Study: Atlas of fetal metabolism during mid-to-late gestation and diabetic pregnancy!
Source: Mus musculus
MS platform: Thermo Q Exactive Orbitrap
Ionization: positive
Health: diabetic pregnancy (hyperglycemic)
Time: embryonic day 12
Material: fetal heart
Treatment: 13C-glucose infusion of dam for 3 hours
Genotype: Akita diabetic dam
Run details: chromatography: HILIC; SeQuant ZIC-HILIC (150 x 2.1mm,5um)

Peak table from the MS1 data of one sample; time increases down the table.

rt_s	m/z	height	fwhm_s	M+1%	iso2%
360	136.0754	1.8e5	26	-	-
360	165.0542	1.6e5	29	-	-
360	254.1227	1.3e5	26	-	-
360	309.1466	8.8e4	29	-	-
360	198.0884	8.3e4	20	-	-
360	226.0443	7.3e4	26	-	-
360	306.0799	5.0e4	23	-	-
360	393.1673	4.6e4	29	-	-
360	204.0624	3.7e4	20	-	-
360	260.1960	3.7e4	49	-	-
360	387.1415	3.5e4	17	-	-
360	123.0441	3.4e4	17	-	-
363	172.1200	1.1e5	26	-	-
363	116.1702	8.4e4	26	-	-
363	284.0978	7.3e4	35	-	-
363	115.9705	6.6e4	29	-	-
363	461.1366	3.0e4	29	-	-
363	74.0969	2.3e4	87	-	-
363	355.2042	2.1e4	23	-	-
363	194.0475	2.0e4	23	-	-
367	161.0916	1.7e5	25	-	-
367	116.0624	1.6e5	16	-	-
367	188.0346	1.2e5	16	-	-
367	157.0969	6.8e4	42	-	-
367	116.0438	3.6e4	29	-	-
367	116.0043	2.2e4	26	-	-
370	162.0815	1.6e5	32	-	-
370	116.0966	5.4e4	26	-	-
370	386.0977	5.0e4	19	-	-
370	162.1571	4.8e4	19	-	-
370	330.1683	3.6e4	71	-	-
370	329.0038	2.6e4	42	-	-
373	364.1159	1.3e5	25	-	-
373	369.2119	1.2e5	26	-	-
373	213.0630	8.1e4	19	-	-
376	167.1538	1.4e5	29	-	-
376	161.1300	1.3e5	26	-	-
376	160.1389	1.3e5	29	-	-
376	160.0808	1.2e5	16	-	-
376	160.1233	1.0e5	22	-	-
